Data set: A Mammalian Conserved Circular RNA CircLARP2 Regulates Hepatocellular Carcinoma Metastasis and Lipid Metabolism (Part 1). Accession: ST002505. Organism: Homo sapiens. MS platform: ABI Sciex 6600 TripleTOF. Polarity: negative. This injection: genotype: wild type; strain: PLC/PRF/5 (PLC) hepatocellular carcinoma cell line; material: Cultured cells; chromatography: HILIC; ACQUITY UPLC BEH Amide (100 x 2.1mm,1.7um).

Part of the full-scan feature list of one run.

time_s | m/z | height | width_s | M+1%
27 | 700.485 | 4.9e3 | 3 | -
27 | 687.376 | 2.2e3 | 3 | -
27 | 649.327 | 2.1e3 | 4 | -
27 | 273.043 | 1.9e3 | 4 | -
27 | 578.326 | 1.4e3 | 3 | -
27 | 134.895 | 1.3e3 | 9 | -
27 | 570.267 | 1.3e3 | 6 | -
27 | 158.126 | 1.2e3 | 7 | -
27 | 523.260 | 1.1e3 | 7 | -
28 | 508.287 | 1.0e4 | 2 | -
28 | 562.578 | 6.6e3 | 3 | -
28 | 410.163 | 6.3e3 | 5 | 44
28 | 223.027 | 5.2e3 | 5 | -
28 | 563.336 | 5.1e3 | 3 | -
28 | 396.145 | 4.3e3 | 5 | -
28 | 643.411 | 4.2e3 | 3 | -
28 | 349.206 | 3.8e3 | 3 | -
28 | 114.936 | 3.8e3 | 5 | -
28 | 152.035 | 3.1e3 | 11 | -
28 | 432.277 | 3.1e3 | 3 | -
28 | 672.281 | 3.0e3 | 3 | -
28 | 513.309 | 2.7e3 | 3 | -
28 | 481.301 | 2.5e3 | 5 | 39
28 | 135.972 | 2.2e3 | 9 | -
28 | 821.489 | 1.9e3 | 4 | -
28 | 673.351 | 1.8e3 | 3 | -
28 | 638.280 | 1.8e3 | 5 | -
28 | 524.283 | 1.6e3 | 6 | -
28 | 323.111 | 1.5e3 | 9 | -
28 | 385.137 | 1.3e3 | 5 | -
28 | 165.040 | 1.3e3 | 4 | -
28 | 759.493 | 1.1e3 | 4 | -
28 | 233.152 | 7.7e3 | 7 | -
28 | 212.004 | 7.5e3 | 3 | -
28 | 269.966 | 4.1e3 | 3 | -
28 | 818.485 | 4.1e3 | 5 | 79
28 | 585.346 | 3.7e3 | 3 | -
28 | 369.127 | 2.7e3 | 6 | -
28 | 655.419 | 2.5e3 | 4 | -
28 | 379.162 | 1.2e3 | 5 | -
29 | 132.867 | 8.5e3 | 3 | -
29 | 384.936 | 7.1e3 | 5 | -
29 | 136.862 | 4.4e3 | 3 | -
29 | 223.799 | 2.5e3 | 3 | -
30 | 134.866 | 7.9e3 | 4 | -
30 | 68.786 | 5.3e3 | 4 | -
30 | 226.982 | 4.4e3 | 5 | -
30 | 112.637 | 3.7e3 | 5 | -
30 | 123.902 | 2.7e3 | 4 | -
30 | 224.801 | 2.3e3 | 5 | -
30 | 125.900 | 2.2e3 | 5 | -
30 | 69.402 | 1.4e3 | 2 | -
30 | 281.142 | 1.3e3 | 3 | -
30 | 543.300 | 7.7e3 | 3 | -
30 | 434.267 | 7.0e3 | 3 | -
30 | 153.026 | 5.9e3 | 5 | -
30 | 232.047 | 4.4e3 | 3 | -
30 | 381.238 | 3.8e3 | 5 | 29
30 | 529.307 | 3.5e3 | 3 | -
30 | 128.052 | 2.9e3 | 2 | -
30 | 321.076 | 2.8e3 | 3 | -
30 | 239.061 | 1.5e3 | 7 | -
30 | 413.224 | 1.3e3 | 3 | -
31 | 362.941 | 5.4e3 | 5 | 22
31 | 534.490 | 4.9e3 | 2 | -
31 | 716.623 | 4.6e3 | 2 | -
31 | 372.073 | 3.2e3 | 4 | -
31 | 282.379 | 3.1e3 | 5 | -
31 | 132.048 | 2.9e3 | 7 | -
31 | 251.097 | 2.6e3 | 3 | -
31 | 170.947 | 2.5e3 | 4 | -
32 | 297.241 | 5.3e3 | 5 | -
32 | 378.922 | 3.9e3 | 3 | -
32 | 118.904 | 3.9e3 | 3 | -
32 | 116.908 | 3.8e3 | 3 | -
32 | 100.934 | 2.4e3 | 4 | -
32 | 119.946 | 1.1e3 | 4 | -
32 | 305.215 | 6.2e3 | 3 | -
33 | 291.199 | 8.1e3 | 3 | -
33 | 277.184 | 6.6e3 | 4 | -
33 | 135.046 | 5.2e3 | 3 | -
33 | 66.959 | 3.9e3 | 3 | -
33 | 213.187 | 2.9e3 | 5 | -
34 | 759.520 | 8.4e3 | 6 | -
34 | 687.496 | 7.7e3 | 2 | -
34 | 800.558 | 7.1e3 | 3 | -
34 | 228.203 | 6.7e3 | 3 | -
34 | 367.357 | 6.3e3 | 2 | -
34 | 436.287 | 5.4e3 | 3 | -
34 | 391.206 | 5.3e3 | 3 | -
34 | 254.440 | 5.2e3 | 4 | -
34 | 353.210 | 4.0e3 | 5 | -
34 | 653.314 | 2.5e3 | 3 | -
34 | 295.228 | 2.5e3 | 3 | -
34 | 286.273 | 1.8e3 | 3 | -
34 | 211.136 | 1.7e3 | 5 | -
35 | 435.279 | 9.2e3 | 3 | -
35 | 328.234 | 6.8e3 | 3 | -
35 | 777.561 | 5.3e3 | 6 | -
35 | 185.155 | 4.2e3 | 5 | -
35 | 138.022 | 4.0e3 | 7 | -
35 | 846.624 | 1.0e4 | 3 | -
35 | 720.495 | 9.7e3 | 4 | 31
35 | 842.600 | 9.0e3 | 3 | -
35 | 802.583 | 8.9e3 | 3 | -
35 | 236.106 | 8.7e3 | 7 | 18
35 | 873.579 | 6.7e3 | 3 | -
35 | 756.560 | 5.4e3 | 4 | -
35 | 830.593 | 5.2e3 | 3 | -
35 | 758.571 | 4.8e3 | 3 | -
35 | 870.549 | 4.5e3 | 2 | 63
35 | 699.503 | 3.4e3 | 4 | -
35 | 832.602 | 3.3e3 | 3 | -
35 | 806.582 | 3.1e3 | 6 | -
35 | 787.538 | 2.8e3 | 3 | -
35 | 896.578 | 2.8e3 | 4 | -
35 | 323.233 | 2.1e3 | 3 | -
35 | 900.592 | 2.0e3 | 3 | -
35 | 876.615 | 2.0e3 | 5 | -
36 | 700.531 | 1.0e4 | 4 | 43
36 | 171.140 | 9.4e3 | 10 | -
36 | 702.545 | 7.6e3 | 3 | -
36 | 726.541 | 7.2e3 | 3 | -
36 | 741.530 | 5.6e3 | 3 | -
36 | 221.157 | 5.1e3 | 5 | -
36 | 385.253 | 4.3e3 | 4 | -
36 | 704.527 | 2.1e3 | 4 | -
36 | 732.509 | 2.0e3 | 5 | -
36 | 780.546 | 1.9e3 | 5 | -
36 | 411.264 | 1.5e3 | 3 | -
36 | 713.497 | 1.3e3 | 3 | -
36 | 675.519 | 1.1e3 | 4 | -
37 | 689.502 | 5.8e3 | 3 | -
37 | 691.515 | 3.3e3 | 5 | -
37 | 779.560 | 2.9e3 | 6 | -
37 | 847.588 | 9.9e3 | 7 | 59
37 | 795.554 | 3.2e3 | 6 | -
37 | 916.709 | 1.3e3 | 4 | -
38 | 634.414 | 1.2e3 | 4 | -
39 | 759.571 | 6.7e3 | 5 | -
39 | 552.276 | 6.0e3 | 3 | 38
39 | 509.287 | 4.6e3 | 4 | 41
39 | 196.013 | 3.2e3 | 7 | -
39 | 785.520 | 2.0e3 | 3 | -
39 | 201.023 | 1.6e3 | 3 | -
39 | 787.602 | 1.3e3 | 3 | -
39 | 659.515 | 9.2e3 | 2 | 34
39 | 685.531 | 8.9e3 | 3 | -
39 | 736.524 | 7.8e3 | 3 | 58
39 | 673.531 | 5.5e3 | 3 | -
39 | 506.290 | 5.2e3 | 3 | 45
39 | 831.622 | 4.8e3 | 3 | -
39 | 733.550 | 4.8e3 | 3 | -
39 | 888.643 | 2.4e3 | 9 | -
39 | 529.281 | 1.5e3 | 4 | -
39 | 616.471 | 1.4e3 | 5 | -
39 | 859.700 | 1.2e3 | 3 | -
40 | 882.613 | 2.0e3 | 3 | -
40 | 796.549 | 1.5e3 | 5 | -
40 | 123.903 | 1.1e3 | 11 | -
41 | 368.241 | 2.9e3 | 5 | 28
41 | 110.957 | 2.5e3 | 4 | -
41 | 95.952 | 1.9e3 | 5 | -
41 | 223.028 | 1.3e3 | 17 | -
41 | 110.976 | 8.4e3 | 6 | -
41 | 340.211 | 6.9e3 | 5 | -
41 | 62.986 | 4.1e3 | 6 | -
41 | 365.268 | 4.1e3 | 14 | -
41 | 267.233 | 1.7e3 | 7 | -
41 | 327.233 | 1.5e3 | 9 | -
41 | 250.145 | 1.4e3 | 12 | -
41 | 1014.815 | 1.1e3 | 6 | -
42 | 253.216 | 7.3e3 | 8 | -
42 | 63.992 | 5.5e3 | 7 | -
42 | 269.245 | 3.4e3 | 6 | -
42 | 171.011 | 2.1e3 | 9 | -
42 | 273.127 | 1.5e3 | 5 | -
42 | 280.235 | 1.3e3 | 11 | -
42 | 327.240 | 1.3e3 | 8 | -
42 | 566.345 | 1.1e3 | 5 | -
43 | 241.218 | 7.6e3 | 5 | -
43 | 146.966 | 7.5e3 | 7 | -
43 | 265.012 | 5.4e3 | 8 | -
43 | 368.247 | 2.8e3 | 5 | -
43 | 561.488 | 2.0e3 | 7 | -
43 | 185.027 | 1.8e3 | 7 | -
43 | 282.379 | 1.1e3 | 6 | -
43 | 79.957 | 3.7e3 | 16 | -
43 | 265.147 | 2.8e3 | 13 | 16
43 | 196.010 | 1.9e3 | 14 | -
43 | 465.299 | 1.7e3 | 5 | -
43 | 96.959 | 1.5e3 | 61 | -
43 | 419.240 | 1.3e3 | 9 | -
43 | 156.964 | 1.2e3 | 6 | -
44 | 213.188 | 2.6e3 | 5 | -
44 | 345.980 | 1.7e3 | 9 | -
44 | 287.141 | 1.7e3 | 5 | -
44 | 185.030 | 1.6e3 | 9 | -
44 | 311.296 | 1.4e3 | 7 | -
44 | 113.988 | 1.4e3 | 11 | -
44 | 107.052 | 1.1e3 | 5 | -
44 | 373.060 | 6.4e3 | 4 | -
44 | 456.038 | 6.3e3 | 5 | -
44 | 140.968 | 6.1e3 | 9 | -
44 | 116.930 | 5.1e3 | 7 | -
44 | 761.590 | 3.1e3 | 7 | -
44 | 325.184 | 2.6e3 | 12 | -
44 | 285.267 | 2.2e3 | 6 | -
44 | 537.006 | 1.5e3 | 5 | -
45 | 155.061 | 2.4e3 | 40 | -
45 | 393.274 | 1.8e3 | 15 | -
45 | 116.072 | 1.7e3 | 5 | -
45 | 574.079 | 1.4e3 | 5 | -
45 | 280.239 | 1.3e3 | 6 | -
45 | 419.330 | 1.3e3 | 9 | -
45 | 473.289 | 1.3e3 | 9 | -
45 | 366.274 | 1.2e3 | 7 | -
45 | 792.547 | 1.2e3 | 3 | -
45 | 137.025 | 1.1e3 | 9 | -
46 | 185.154 | 5.6e3 | 5 | 14
46 | 717.529 | 2.8e3 | 31 | -
46 | 135.971 | 2.4e3 | 88 | -
46 | 740.521 | 1.8e3 | 12 | -
46 | 229.937 | 1.5e3 | 5 | -
46 | 297.243 | 1.5e3 | 12 | -
46 | 353.205 | 1.4e3 | 11 | -
46 | 273.131 | 1.3e3 | 4 | -
46 | 125.901 | 1.1e3 | 7 | -
46 | 374.058 | 1.1e3 | 5 | -
46 | 363.248 | 1.1e3 | 5 | -
46 | 204.973 | 1.1e3 | 5 | -
46 | 240.131 | 1.9e3 | 8 | -
46 | 172.145 | 1.4e3 | 11 | -
46 | 386.240 | 1.2e3 | 4 | -
47 | 415.321 | 3.9e3 | 4 | 40
47 | 195.139 | 3.9e3 | 9 | -
47 | 227.936 | 3.5e3 | 11 | -
47 | 250.148 | 1.4e3 | 7 | -
47 | 749.533 | 1.1e3 | 7 | -
47 | 295.228 | 1.1e3 | 11 | -
48 | 435.344 | 3.1e3 | 9 | -
48 | 407.271 | 2.8e3 | 6 | -
48 | 362.235 | 2.3e3 | 7 | -
48 | 114.936 | 1.9e3 | 99 | -
48 | 229.931 | 1.6e3 | 11 | -
48 | 765.531 | 1.3e3 | 5 | -
49 | 242.099 | 1.6e3 | 7 | -
49 | 156.639 | 1.5e3 | 5 | -
49 | 263.024 | 1.5e3 | 11 | -
49 | 685.526 | 1.2e3 | 16 | -
49 | 309.169 | 5.5e3 | 6 | -
49 | 248.972 | 2.7e3 | 14 | -
49 | 515.436 | 2.2e3 | 3 | -
49 | 463.377 | 1.8e3 | 5 | -
49 | 323.225 | 1.6e3 | 8 | -
49 | 156.635 | 1.4e3 | 8 | -
49 | 172.041 | 1.3e3 | 7 | -
49 | 487.400 | 1.3e3 | 7 | 41
49 | 409.274 | 1.2e3 | 11 | -
50 | 791.574 | 2.1e3 | 4 | -
50 | 916.698 | 1.6e3 | 7 | -
50 | 847.595 | 1.6e3 | 6 | -
50 | 255.099 | 1.3e3 | 5 | -
50 | 219.175 | 1.3e3 | 19 | -
51 | 183.139 | 2.3e3 | 9 | -
51 | 817.580 | 1.5e3 | 9 | -
52 | 180.064 | 1.2e3 | 7 | -
52 | 166.053 | 1.2e3 | 10 | -
53 | 233.154 | 2.5e3 | 82 | -
53 | 433.328 | 1.1e3 | 6 | -
54 | 820.565 | 2.0e3 | 4 | -
55 | 151.007 | 1.1e3 | 18 | -
55 | 227.200 | 2.0e3 | 13 | -
55 | 772.532 | 1.5e3 | 19 | -
55 | 365.116 | 1.2e3 | 18 | -
55 | 848.592 | 1.1e3 | 33 | -
55 | 76.969 | 1.1e3 | 23 | -
56 | 213.149 | 1.1e3 | 15 | -
57 | 265.151 | 1.5e3 | 6 | -
57 | 199.134 | 1.1e3 | 18 | -
57 | 773.535 | 5.3e3 | 22 | 68
57 | 214.032 | 4.6e3 | 19 | -
57 | 355.060 | 2.2e3 | 8 | 31
57 | 183.139 | 1.9e3 | 68 | -
58 | 791.560 | 2.2e3 | 32 | 53
58 | 762.584 | 1.2e3 | 12 | -
59 | 393.116 | 1.7e3 | 8 | -
59 | 219.175 | 1.3e3 | 38 | -
60 | 351.033 | 2.2e3 | 21 | -
60 | 242.074 | 1.8e3 | 6 | -
60 | 775.550 | 1.2e3 | 13 | -
60 | 846.611 | 1.1e3 | 3 | -
60 | 282.105 | 2.4e3 | 13 | 18
60 | 201.113 | 2.2e3 | 10 | 16
61 | 248.972 | 2.6e3 | 23 | -
61 | 791.572 | 2.3e3 | 6 | -
61 | 187.014 | 1.9e3 | 24 | -
61 | 820.577 | 1.6e3 | 13 | -
61 | 804.596 | 1.3e3 | 22 | -
62 | 277.143 | 3.6e3 | 8 | 22
62 | 378.155 | 1.4e3 | 8 | -
62 | 817.575 | 1.3e3 | 6 | -
62 | 221.154 | 6.7e3 | 6 | 16
62 | 445.220 | 4.9e3 | 6 | 26
62 | 277.016 | 1.7e3 | 9 | -
62 | 375.176 | 1.7e3 | 7 | 23
62 | 776.555 | 1.3e3 | 27 | -
63 | 373.100 | 1.3e3 | 6 | -
64 | 220.146 | 4.6e3 | 10 | -
64 | 146.025 | 1.4e3 | 35 | -
64 | 265.147 | 1.4e3 | 20 | -
65 | 168.103 | 2.5e3 | 8 | -
65 | 840.495 | 1.4e3 | 14 | -
65 | 831.630 | 1.3e3 | 6 | -
66 | 230.963 | 1.7e3 | 16 | -
67 | 297.075 | 1.4e3 | 19 | -
67 | 115.075 | 1.3e3 | 12 | -
67 | 846.619 | 1.1e3 | 12 | -
68 | 165.894 | 1.9e3 | 21 | -
68 | 433.143 | 1.2e3 | 9 | -
69 | 163.895 | 1.7e3 | 21 | -
70 | 178.844 | 2.4e3 | 17 | -
70 | 185.119 | 1.4e3 | 19 | -
70 | 775.554 | 1.1e3 | 19 | -
70 | 171.102 | 4.7e3 | 25 | 21
70 | 232.962 | 1.7e3 | 17 | -
70 | 309.170 | 1.6e3 | 9 | -
72 | 267.083 | 2.3e3 | 8 | -
72 | 184.822 | 2.3e3 | 15 | -
72 | 220.147 | 1.7e3 | 19 | -
72 | 182.824 | 4.0e3 | 15 | -
75 | 456.953 | 2.0e3 | 17 | 25
75 | 454.958 | 1.9e3 | 17 | -
75 | 140.986 | 1.1e3 | 15 | -
76 | 770.573 | 4.5e3 | 33 | -
76 | 456.959 | 1.9e3 | 9 | -
77 | 820.579 | 1.9e3 | 5 | -
77 | 250.144 | 1.5e3 | 36 | 16
77 | 772.538 | 1.5e3 | 7 | -
77 | 356.051 | 1.3e3 | 6 | -
77 | 768.556 | 1.3e3 | 12 | -
77 | 177.092 | 2.2e3 | 9 | 17
77 | 250.146 | 1.4e3 | 7 | 19
80 | 748.529 | 2.2e3 | 40 | -
80 | 505.095 | 1.7e3 | 18 | -
80 | 192.048 | 1.6e3 | 19 | 18
80 | 271.228 | 1.2e3 | 7 | -
80 | 796.549 | 1.2e3 | 21 | -
81 | 188.111 | 2.0e3 | 22 | -
82 | 297.073 | 2.6e3 | 15 | -
82 | 438.027 | 1.6e3 | 19 | -
82 | 433.144 | 1.6e3 | 16 | -
82 | 265.150 | 1.2e3 | 7 | -
82 | 860.605 | 1.9e3 | 36 | -
82 | 831.623 | 1.5e3 | 32 | -
83 | 267.084 | 6.2e3 | 27 | -
83 | 263.067 | 2.5e3 | 6 | -
83 | 187.014 | 2.5e3 | 26 | 15
83 | 166.017 | 2.2e3 | 32 | -
83 | 358.246 | 1.6e3 | 4 | -
83 | 146.026 | 1.4e3 | 14 | -
83 | 157.089 | 1.2e3 | 8 | -
84 | 860.600 | 2.0e3 | 8 | 56
84 | 128.658 | 1.7e3 | 36 | -
85 | 282.106 | 2.7e3 | 7 | -
85 | 821.564 | 2.3e3 | 6 | -
85 | 358.241 | 1.6e3 | 17 | 23
85 | 85.065 | 1.4e3 | 37 | -
85 | 213.051 | 1.2e3 | 40 | -
85 | 875.627 | 1.2e3 | 22 | -
85 | 99.925 | 2.2e3 | 68 | -
86 | 87.045 | 3.7e3 | 6 | -
86 | 914.650 | 2.4e3 | 24 | 69
86 | 792.557 | 1.5e3 | 17 | -
86 | 183.103 | 1.1e3 | 10 | -
87 | 888.631 | 4.1e3 | 13 | 56
87 | 846.612 | 1.5e3 | 4 | -
88 | 211.058 | 3.9e3 | 49 | -
88 | 886.620 | 1.7e3 | 40 | -
88 | 145.039 | 1.4e3 | 12 | -
88 | 723.520 | 1.3e3 | 15 | 55
88 | 698.556 | 1.1e3 | 14 | 44
89 | 728.561 | 1.2e3 | 12 | -
90 | 714.507 | 1.2e3 | 6 | -
90 | 166.051 | 7.3e3 | 42 | 13
90 | 820.583 | 2.2e3 | 6 | -
93 | 135.045 | 5.1e3 | 99 | -
94 | 795.558 | 1.2e3 | 9 | -
96 | 116.928 | 6.7e3 | 76 | -
96 | 775.542 | 1.3e3 | 3 | -
96 | 200.002 | 1.2e3 | 9 | -
96 | 702.538 | 1.2e3 | 16 | -
96 | 248.079 | 1.2e3 | 17 | -
97 | 355.047 | 4.9e3 | 25 | 28
97 | 375.030 | 4.6e3 | 35 | 26
97 | 134.894 | 1.9e3 | 22 | -
97 | 842.595 | 1.6e3 | 25 | -
97 | 221.083 | 1.1e3 | 14 | -
98 | 187.133 | 1.3e3 | 11 | -
99 | 149.024 | 2.3e3 | 30 | -
